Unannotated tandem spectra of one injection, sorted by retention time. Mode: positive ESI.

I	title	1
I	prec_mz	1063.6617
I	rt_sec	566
#mz	Int.
104.1048	0.70
105.1134	0.03
483.2486	0.10
502.3369	0.08
503.3366	0.04
520.3373	0.74
521.3456	0.15
522.3407	0.04
526.3363	0.12
542.3156	0.06
544.3344	0.67
545.3400	0.24
546.3370	0.06
1063.6643	1.00

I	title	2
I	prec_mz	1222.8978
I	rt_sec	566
#mz	Int.
104.1057	0.17
184.0745	0.18
502.3276	0.08
520.3394	1.00
521.3317	0.38
522.3565	0.07
685.5610	0.05
703.5748	0.17
704.5710	0.08
1222.9044	0.74

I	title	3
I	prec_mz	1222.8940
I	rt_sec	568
#mz	Int.
104.1070	0.25
184.0763	0.20
520.3403	1.00
521.3477	0.17
703.5866	0.14
704.5641	0.11
705.5837	0.06
1222.9081	0.79

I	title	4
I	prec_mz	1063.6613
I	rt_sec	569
#mz	Int.
104.1052	0.80
105.1337	0.07
184.0765	0.09
483.2447	0.17
502.3305	0.15
520.3349	0.87
521.3323	0.17
522.3375	0.08
526.3192	0.09
542.3113	0.16
544.3348	0.59
545.3525	0.06
666.4620	0.06
1063.6652	1.00

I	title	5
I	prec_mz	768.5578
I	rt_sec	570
#mz	Int.
91.0489	0.05
124.9985	0.05
184.0803	0.05
311.3106	0.05
341.2947	0.07
454.2922	0.04
625.5245	0.40
626.5188	0.25
627.5358	1.00
628.5407	0.43
629.5441	0.18
766.5519	0.18
768.5651	0.92

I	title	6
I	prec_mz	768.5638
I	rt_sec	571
#mz	Int.
95.0764	0.06
124.9956	0.10
311.3042	0.05
330.2880	0.04
625.5185	0.32
626.5111	0.25
627.5339	1.00
628.5434	0.52
629.5536	0.20
630.5529	0.08
766.5551	0.12

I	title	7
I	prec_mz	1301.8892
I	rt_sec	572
#mz	Int.
104.1052	0.21
184.0799	0.05
502.3402	0.06
520.3382	1.00
521.3426	0.28
782.5670	0.34
783.5761	0.15
784.5889	0.22
785.5826	0.09
786.5973	0.30
787.5954	0.12
1301.8971	0.20

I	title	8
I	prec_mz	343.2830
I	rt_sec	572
#mz	Int.
96.0847	0.31
98.9902	0.24
103.9357	0.31
113.1403	0.35
116.9814	0.23
120.0804	0.22
166.0273	0.19
248.2864	0.30
264.2594	1.00
265.2778	0.34
281.2502	0.23
300.0151	0.27
302.0155	0.51
323.2401	0.20

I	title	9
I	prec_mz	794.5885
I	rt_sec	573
#mz	Int.
119.0760	0.09
124.9915	0.17
185.0757	0.09
351.0178	0.08
465.2031	0.10
510.3694	0.11
535.4231	0.08
653.5365	0.24
654.5624	0.25
656.5713	0.12
783.5739	0.10
784.5879	0.14
786.6097	0.15
794.5930	1.00

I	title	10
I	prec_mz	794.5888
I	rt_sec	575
#mz	Int.
120.0853	0.09
124.9996	0.31
185.9183	0.10
313.9687	0.07
398.2825	0.08
497.3639	0.08
595.3792	0.07
654.5533	0.09
655.7454	0.09
709.4161	0.08
745.4679	0.07
782.5481	0.15
786.6121	0.13
794.5955	1.00

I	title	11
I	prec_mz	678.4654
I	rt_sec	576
#mz	Int.
105.0677	0.03
124.9976	0.20
184.0738	0.07
278.9328	0.03
284.2672	0.04
324.0000	0.04
392.3694	0.03
450.3097	0.03
664.3955	0.03
670.7358	0.03
675.4303	0.04
676.4564	0.47
676.6924	0.05
678.4643	1.00

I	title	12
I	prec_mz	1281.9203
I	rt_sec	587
#mz	Int.
104.1049	0.19
184.0772	0.16
496.3398	1.00
497.3431	0.33
498.3441	0.07
782.5651	0.09
783.5695	0.10
784.5786	0.17
785.5864	0.08
786.5985	0.41
787.6011	0.20
1278.9067	0.13
1279.9083	0.21
1281.9318	0.34

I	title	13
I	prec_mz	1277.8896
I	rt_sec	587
#mz	Int.
104.1058	0.16
184.0764	0.14
478.3254	0.07
496.3393	1.00
497.3408	0.24
782.5676	0.31
783.5705	0.15
784.5806	0.17
785.5893	0.06
786.6003	0.24
787.6014	0.09
1277.8999	0.27

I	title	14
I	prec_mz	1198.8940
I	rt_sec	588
#mz	Int.
104.1058	0.18
184.0806	0.10
478.3397	0.04
496.3381	0.87
497.3402	0.20
685.5777	0.05
703.5684	0.20
704.5834	0.07
1198.9102	1.00

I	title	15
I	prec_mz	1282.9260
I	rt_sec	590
#mz	Int.
104.1048	0.19
184.0756	0.11
478.3289	0.06
496.3388	1.00
497.3423	0.29
498.3485	0.06
784.5802	0.15
785.5808	0.11
786.6004	0.47
787.6023	0.24
788.5924	0.07
1279.9159	0.19
1280.9159	0.12
1282.9346	0.25

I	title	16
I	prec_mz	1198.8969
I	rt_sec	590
#mz	Int.
104.1097	0.08
184.0754	0.30
478.3267	0.11
496.3372	1.00
497.3441	0.25
498.3470	0.07
685.5670	0.05
703.5671	0.25
704.5727	0.13
1198.9039	0.98

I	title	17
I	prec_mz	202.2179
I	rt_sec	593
#mz	Int.
96.9368	0.08
99.9910	0.04
100.1074	0.33
101.1109	0.08
142.1596	1.00
143.1619	0.12
144.1625	0.09

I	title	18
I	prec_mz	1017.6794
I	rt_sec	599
#mz	Int.
104.1042	0.64
105.1124	0.07
184.0998	0.10
478.3334	0.15
496.3468	0.59
497.3516	0.22
498.3442	0.11
522.3635	0.62
523.3586	0.41
524.3695	0.09
726.5487	0.07
783.5687	0.07
808.6154	0.05
1017.6794	1.00

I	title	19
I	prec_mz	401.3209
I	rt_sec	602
#mz	Int.
105.0605	0.14
121.0941	0.16
143.0036	0.17
149.0926	0.16
151.1183	0.15
277.2136	1.00
279.2760	0.13
295.2262	0.64
311.2849	0.13
321.1931	0.14
365.2978	0.25
366.2904	0.27
367.3206	0.11
370.2442	0.13

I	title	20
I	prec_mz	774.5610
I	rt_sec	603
#mz	Int.
91.0486	0.10
124.9973	0.10
167.0428	0.08
184.0700	0.09
357.2559	0.06
361.7128	0.05
385.2789	0.08
387.2918	0.10
391.2724	0.09
392.2880	0.06
544.3489	0.06
687.4763	0.06
725.5513	0.06
774.5660	1.00

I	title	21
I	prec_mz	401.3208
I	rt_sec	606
#mz	Int.
105.0689	0.38
111.0742	0.29
131.0907	0.29
149.0888	0.23
264.1329	0.24
277.2235	0.71
277.3203	0.24
283.2794	0.26
295.2330	1.00
299.1619	0.30
331.2711	0.21
347.2860	0.26
365.2994	0.33
366.2976	0.43

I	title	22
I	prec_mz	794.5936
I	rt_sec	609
#mz	Int.
97.1044	0.07
98.9825	0.08
104.1154	0.11
125.0036	0.19
184.0832	0.07
653.5411	0.12
655.5726	0.12
656.5583	0.14
712.4667	0.06
782.5659	0.20
783.5859	0.05
784.5621	0.10
786.5925	0.15
794.5998	1.00

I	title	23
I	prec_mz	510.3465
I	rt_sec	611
#mz	Int.
98.9812	0.04
104.1031	0.19
125.0073	0.05
184.0856	0.01
259.1125	0.01
296.8708	0.01
313.2732	0.01
327.2060	0.04
327.2796	0.05
367.2857	0.03
429.3200	0.01
449.3520	0.01
492.3419	0.09
510.3522	1.00

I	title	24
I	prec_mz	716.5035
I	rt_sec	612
#mz	Int.
95.0848	0.06
124.9947	0.08
184.0829	0.05
575.5012	1.00
576.5038	0.39
577.5136	0.21
578.5219	0.10
714.4694	0.75

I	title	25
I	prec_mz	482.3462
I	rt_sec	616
#mz	Int.
98.9756	0.06
104.1053	1.00
124.9959	0.19
341.3001	0.65
342.3052	0.18
480.3406	0.32

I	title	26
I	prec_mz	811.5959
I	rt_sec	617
#mz	Int.
124.9957	0.21
147.0385	0.10
184.0644	0.22
355.1160	0.11
437.3338	0.05
526.3330	0.06
534.5394	0.07
550.3986	0.07
672.7857	0.09
727.0330	0.06
756.5073	0.07
797.6099	0.05
809.2249	0.08
811.6050	1.00

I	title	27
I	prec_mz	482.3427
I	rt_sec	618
#mz	Int.
98.9798	0.09
104.1039	0.72
105.1046	0.05
125.0001	0.30
142.0272	0.04
310.3075	0.07
338.3381	0.04
341.3078	1.00
342.3032	0.13
343.3055	0.05
480.3421	0.22

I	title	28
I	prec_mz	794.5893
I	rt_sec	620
#mz	Int.
125.0051	0.56
184.0651	0.32
383.7623	0.29
471.9036	0.30
526.3068	0.32
575.4830	0.31
628.5668	0.31
655.5587	0.36
742.9885	0.32
760.5579	0.32
782.5771	0.84
786.5820	0.96
787.5807	1.00
792.6795	0.31

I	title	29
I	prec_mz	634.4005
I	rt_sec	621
#mz	Int.
98.9799	0.01
104.1008	0.01
105.1113	0.02
125.0004	0.05
260.2632	0.02
328.9699	0.02
343.9995	0.01
446.1596	0.01
493.3758	0.01
520.5039	0.01
562.3259	0.02
599.4865	0.01
632.3504	0.01
634.4029	1.00

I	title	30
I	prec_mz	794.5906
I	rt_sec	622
#mz	Int.
93.0687	0.04
125.0038	0.09
184.0743	0.09
440.7696	0.04
519.3945	0.04
621.4801	0.08
655.5692	0.09
782.5560	0.16
784.5488	0.05
785.5330	0.04
786.5908	0.11
787.6071	0.07
788.5974	0.04
794.5905	1.00

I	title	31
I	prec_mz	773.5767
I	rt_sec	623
#mz	Int.
61.0915	0.06
124.9988	0.19
184.0898	0.10
263.2306	0.06
343.1806	0.07
385.2766	0.07
483.2885	0.05
491.2757	0.05
500.3658	0.08
503.3313	0.08
583.2199	0.06
769.9769	0.05
771.0847	0.05
773.5864	1.00

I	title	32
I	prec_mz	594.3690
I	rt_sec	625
#mz	Int.
86.0878	0.02
98.9825	0.04
104.1279	0.04
124.9977	0.24
184.0766	0.09
287.2459	0.03
323.8362	0.02
384.2416	0.03
453.3795	0.03
463.3820	0.03
496.3386	0.03
581.3557	0.03
592.0647	0.02
594.3669	1.00

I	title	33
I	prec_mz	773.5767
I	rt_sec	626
#mz	Int.
124.9899	0.70
230.1264	0.29
373.3634	0.21
385.2795	1.00
387.2826	0.59
485.2580	0.28
508.2806	0.37
631.5464	0.33
632.5267	0.34
655.3607	0.62
711.4714	0.32
756.5344	0.39
757.5513	0.48
767.5352	0.27

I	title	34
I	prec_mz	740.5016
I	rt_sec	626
#mz	Int.
111.1114	0.04
125.0005	0.04
184.0724	0.06
361.2601	0.05
599.4990	1.00
600.5040	0.62
601.5150	0.79
602.5251	0.29
603.5288	0.20
738.5198	0.07
740.5019	0.36

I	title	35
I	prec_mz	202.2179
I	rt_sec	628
#mz	Int.
100.1073	0.60
101.1170	0.28
133.9568	0.12
142.1570	1.00
143.1609	0.13
144.1378	0.09
145.1423	0.04
146.1572	0.17
147.9116	0.06

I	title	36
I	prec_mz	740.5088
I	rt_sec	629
#mz	Int.
109.0979	0.06
125.0033	0.06
313.2677	0.06
361.2798	0.07
599.4976	1.00
600.5049	0.38
601.5090	0.44
602.5244	0.20
603.5300	0.10
738.5026	0.10

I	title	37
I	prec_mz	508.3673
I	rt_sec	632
#mz	Int.
98.9715	0.04
104.1090	0.39
124.9910	0.07
324.2871	0.04
343.2225	0.05
360.6950	0.04
365.2753	0.22
366.2631	0.05
367.2962	0.10
375.2556	0.03
493.3459	0.04
506.3452	0.04
506.4836	0.04
508.3695	1.00

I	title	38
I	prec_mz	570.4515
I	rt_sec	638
#mz	Int.
89.0573	0.04
133.1171	0.05
283.1746	0.05
327.1857	0.05
357.2868	0.04
371.2257	1.00
371.3492	0.05
372.2292	0.19
570.4592	0.09

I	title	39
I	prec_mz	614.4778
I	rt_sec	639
#mz	Int.
95.0799	0.07
99.0447	0.06
133.0665	0.05
287.0102	0.06
327.1920	0.05
357.0794	0.05
371.2366	0.06
415.2599	1.00
416.2509	0.25
420.9992	0.06
439.3192	0.06
455.3680	0.06
475.4339	0.06
598.4677	0.05

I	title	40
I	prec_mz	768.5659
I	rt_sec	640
#mz	Int.
124.9987	0.06
341.3042	0.04
625.5224	0.08
626.5329	0.04
627.5338	1.00
628.5311	0.54
629.5374	0.11
766.5558	0.09

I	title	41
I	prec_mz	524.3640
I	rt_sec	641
#mz	Int.
98.9768	0.05
104.1092	0.09
125.0015	0.38
184.0753	0.18
283.1779	0.07
327.2020	0.46
328.2306	0.03
341.3090	0.03
504.3759	0.04
506.3622	0.15
509.4231	0.05
522.3495	0.11
522.5948	0.07
524.3633	1.00

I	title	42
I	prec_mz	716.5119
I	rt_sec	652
#mz	Int.
98.9809	0.07
109.0967	0.05
124.9977	0.09
503.3056	0.04
575.5031	1.00
576.5030	0.48
577.5129	0.16
578.5135	0.06
714.4738	0.59

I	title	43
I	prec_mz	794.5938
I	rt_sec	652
#mz	Int.
104.1017	0.06
125.0079	0.07
184.0882	0.04
429.3963	0.03
584.5268	0.03
653.5469	0.06
654.5467	0.06
655.5695	0.16
656.5501	0.06
782.8640	0.04
783.5783	0.06
786.6388	0.07
787.5970	0.03
794.5980	1.00

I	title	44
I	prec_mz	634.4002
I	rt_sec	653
#mz	Int.
125.0097	0.06
184.0722	0.05
337.1360	0.02
453.3518	0.02
492.3421	0.06
493.3755	0.07
495.3474	0.03
515.4799	0.02
564.4301	0.03
570.5473	0.03
614.5555	0.02
619.4077	0.03
631.6124	0.03
634.4066	1.00

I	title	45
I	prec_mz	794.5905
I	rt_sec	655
#mz	Int.
95.0822	0.05
104.1081	0.05
124.9940	0.14
184.0849	0.07
653.5554	0.07
654.5612	0.06
655.5646	0.10
760.1453	0.08
782.5673	0.13
783.5923	0.06
784.5784	0.06
786.5975	0.18
788.5981	0.05
794.5923	1.00

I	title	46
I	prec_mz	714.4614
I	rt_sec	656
#mz	Int.
124.9951	0.08
575.4976	1.00
576.5068	0.22
577.5089	0.06
714.4659	0.67

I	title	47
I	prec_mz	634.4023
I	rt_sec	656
#mz	Int.
124.9935	0.04
283.2783	0.02
378.1622	0.03
385.2562	0.04
451.3513	0.02
484.7464	0.02
488.6974	0.02
491.3590	0.04
492.3835	0.04
579.3000	0.02
615.3572	0.03
617.5137	0.02
632.3997	0.03
634.4078	1.00

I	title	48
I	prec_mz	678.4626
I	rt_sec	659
#mz	Int.
58.9752	0.02
98.9746	0.04
104.0952	0.02
124.9911	0.05
125.9995	0.02
184.0690	0.03
292.2923	0.02
546.3571	0.06
618.5902	0.02
633.4721	0.02
661.4359	0.04
675.4403	0.07
676.4534	0.15
678.4702	1.00

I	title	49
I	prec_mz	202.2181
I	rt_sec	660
#mz	Int.
100.1083	1.00
101.1116	0.07
109.0899	0.06
128.1446	0.07
142.1582	0.62
143.1618	0.17
146.1546	0.08
202.2164	0.05

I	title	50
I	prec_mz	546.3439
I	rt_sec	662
#mz	Int.
104.1040	0.41
124.9967	0.04
487.2826	1.00
488.2708	0.26
546.3514	0.82

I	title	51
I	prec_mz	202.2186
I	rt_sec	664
#mz	Int.
100.1090	0.59
102.0873	0.04
142.1581	1.00
143.1633	0.26

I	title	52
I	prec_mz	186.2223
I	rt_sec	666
#mz	Int.
60.9147	0.04
128.1391	0.16
130.1555	1.00
131.1762	0.11
158.1867	0.09
186.2256	0.61

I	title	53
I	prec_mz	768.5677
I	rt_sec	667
#mz	Int.
105.0670	0.07
119.0817	0.05
125.0000	0.16
133.1017	0.07
184.0701	0.15
339.2742	0.07
341.2937	0.10
625.5120	0.83
626.5157	0.58
627.5300	1.00
628.5327	0.65
629.5365	0.13
630.5543	0.11
766.5428	0.31

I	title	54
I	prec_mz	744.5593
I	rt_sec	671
#mz	Int.
95.0792	0.06
98.9824	0.05
124.9974	0.13
184.0711	0.08
385.2698	0.07
600.4994	0.13
601.5174	1.00
601.6882	0.07
602.5181	0.55
603.5302	0.62
604.5268	0.23
605.5381	0.20
742.5229	0.27
744.5665	0.57

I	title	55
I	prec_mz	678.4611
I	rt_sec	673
#mz	Int.
86.0914	0.02
105.1167	0.02
109.0928	0.02
124.9993	0.10
184.0698	0.04
186.1007	0.02
346.3662	0.02
536.4432	0.02
659.3899	0.03
661.4220	0.06
662.4263	0.03
675.4603	0.05
676.4548	0.20
678.4701	1.00

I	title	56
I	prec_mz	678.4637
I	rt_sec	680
#mz	Int.
104.1066	0.05
124.9967	0.12
184.0661	0.02
325.2016	0.02
367.2846	0.02
526.8730	0.01
535.4448	0.02
659.4277	0.02
661.4321	0.05
661.9683	0.02
675.4600	0.04
675.6807	0.01
676.4471	0.23
678.4623	1.00

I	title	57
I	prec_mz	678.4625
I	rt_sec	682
#mz	Int.
86.0894	0.02
104.1047	0.03
124.9934	0.08
184.0732	0.03
299.1893	0.02
534.2537	0.02
535.5409	0.02
659.4316	0.02
660.4282	0.02
661.4443	0.06
662.4452	0.04
675.4276	0.06
676.4497	0.20
678.4670	1.00

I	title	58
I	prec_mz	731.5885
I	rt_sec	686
#mz	Int.
104.1019	0.21
105.1145	0.14
124.9991	0.69
184.0722	1.00
589.5384	0.14
633.4055	0.12
667.4530	0.14
711.5716	0.13
713.4635	0.22
715.4695	0.18
717.4914	0.52
728.4863	0.18
729.5862	0.72
731.5878	0.98

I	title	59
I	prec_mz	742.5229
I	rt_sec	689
#mz	Int.
125.0021	0.11
184.0730	0.10
306.2746	0.09
599.4973	0.36
600.5083	0.19
601.5144	0.67
602.5180	0.24
603.5297	1.00
604.5314	0.35
605.5412	0.10
681.4078	0.06
683.4490	0.05
740.5009	0.51
742.5164	0.53

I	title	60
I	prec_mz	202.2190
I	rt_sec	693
#mz	Int.
98.0896	0.08
100.1084	0.54
101.1091	0.09
128.1488	0.08
142.1563	1.00
143.1621	0.21
185.1986	0.05

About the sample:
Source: Homo sapiens
Instrument: micrOTOF-Q II
Study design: Metabolomics and lipidomics of cells infected with SARS-CoV-2 to find biomarkers of the inflammatory condition.
Method: HPLC-MS, micrOTOF-Q II
Project: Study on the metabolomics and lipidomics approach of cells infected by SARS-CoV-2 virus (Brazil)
